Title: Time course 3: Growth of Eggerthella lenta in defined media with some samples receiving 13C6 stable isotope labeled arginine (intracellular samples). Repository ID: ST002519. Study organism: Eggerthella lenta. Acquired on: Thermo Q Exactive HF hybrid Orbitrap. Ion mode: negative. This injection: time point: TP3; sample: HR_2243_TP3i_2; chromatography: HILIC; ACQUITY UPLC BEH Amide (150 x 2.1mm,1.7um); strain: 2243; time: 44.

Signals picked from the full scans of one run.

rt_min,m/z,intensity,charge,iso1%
8.94,316.0836,5.3e4,-,-
8.94,223.9088,5.2e4,-,-
8.94,118.9242,4.6e4,-,-
8.94,273.8913,4.3e4,-,-
8.94,165.8945,2.3e4,-,-
8.94,316.9096,1.9e4,-,-
8.94,140.9176,1.9e4,-,-
8.94,225.1657,1.7e4,-,-
8.94,384.0713,1.6e4,-,-
8.94,239.9034,1.6e4,-,-
8.96,136.8917,6.2e4,-,-
8.96,118.9269,4.1e4,-,-
8.96,171.9471,2.2e4,-,-
8.96,368.0552,1.7e4,-,-
8.96,240.8711,1.5e4,-,-
8.97,115.8981,3.4e4,-,-
8.97,61.9794,2.8e4,-,-
8.97,91.0080,2.0e4,-,-
8.97,91.0001,1.9e4,-,-
8.97,100.9152,1.8e4,-,-
8.97,144.8916,1.6e4,-,-
8.97,162.8392,1.5e4,-,-
8.98,140.9862,3.0e4,-,-
8.98,170.8334,1.5e4,-,-
8.98,98.9491,1.5e4,-,-
8.99,116.0717,1.4e5,-,-
8.99,197.9633,5.0e4,-,-
8.99,148.9702,2.2e4,-,-
8.99,116.9305,2.2e4,-,-
8.99,189.8582,1.8e4,-,-
8.99,159.9393,1.7e4,-,-
9.01,117.9287,1.6e5,-,-
9.01,130.0510,1.5e5,-,-
9.01,129.9758,1.2e5,-,-
9.01,201.9063,5.3e4,-,-
9.01,90.9884,5.1e4,-,-
9.01,192.9289,4.5e4,-,-
9.01,258.9161,4.1e4,-,-
9.01,326.9037,3.2e4,-,-
9.01,207.9188,3.0e4,-,-
9.01,180.9732,2.8e4,-,-
9.01,135.8948,2.2e4,-,-
9.01,394.8913,1.7e4,-,-
9.01,294.8312,1.6e4,-,-
9.01,335.8916,1.5e4,-,-
9.03,281.0275,1.8e4,-,-
9.04,194.9060,2.0e5,-,-
9.04,324.0323,1.1e5,-,-
9.04,323.0290,1.0e5,-,-
9.04,325.0357,6.2e4,-,-
9.04,166.9752,3.6e4,-,-
9.04,167.9786,2.3e4,-,-
9.06,134.8948,1.8e5,-,-
9.06,116.0718,1.4e5,-,-
9.06,119.9470,5.7e4,-,-
9.06,78.9591,5.5e4,-,-
9.06,132.8679,5.4e4,-,-
9.06,232.9444,3.3e4,-,-
9.06,153.8687,3.0e4,-,-
9.06,248.9607,2.7e4,-,-
9.06,136.8631,2.6e4,-,-
9.06,180.8998,2.3e4,-,-
9.06,121.9441,2.1e4,-,-
9.06,220.1515,1.6e4,-,-
9.06,236.8877,1.5e4,-,-
9.07,214.8800,3.8e4,-,-
9.07,115.9443,2.8e4,-,-
9.07,229.9012,2.3e4,-,-
9.07,184.9160,2.2e4,-,-
9.07,116.9521,2.0e4,-,-
9.07,146.9995,1.9e4,-,-
9.07,90.9337,1.8e4,-,-
9.07,154.9283,1.8e4,-,-
9.07,113.0080,1.5e4,-,-
9.08,102.9569,3.1e4,-,-
9.08,115.8989,2.9e4,-,-
9.08,187.8611,2.1e4,-,-
9.08,194.9245,1.7e4,-,-
9.09,192.9003,1.9e4,-,-
9.09,160.8422,1.6e4,-,-
9.09,144.8919,1.5e4,-,-
9.11,213.8800,1.9e5,-,-
9.11,215.8770,7.2e4,-,-
9.11,165.0751,3.0e4,-,-
9.11,115.9447,2.9e4,-,-
9.11,188.9333,2.4e4,-,-
9.12,115.9252,2.6e4,-,-
9.12,435.0271,1.5e4,-,-
9.13,248.9221,1.4e5,-,-
9.13,372.0310,1.0e5,-,-
9.13,373.0344,6.8e4,-,-
9.13,352.0447,4.9e4,-,-
9.13,448.0262,4.5e4,-,-
9.13,449.9744,4.3e4,-,-
9.13,449.0296,2.8e4,-,-
9.13,450.9773,2.6e4,-,-
9.13,440.0186,2.6e4,-,-
9.13,470.0084,2.5e4,-,-
9.13,231.9949,2.0e4,-,-
9.13,441.0222,1.7e4,-,-
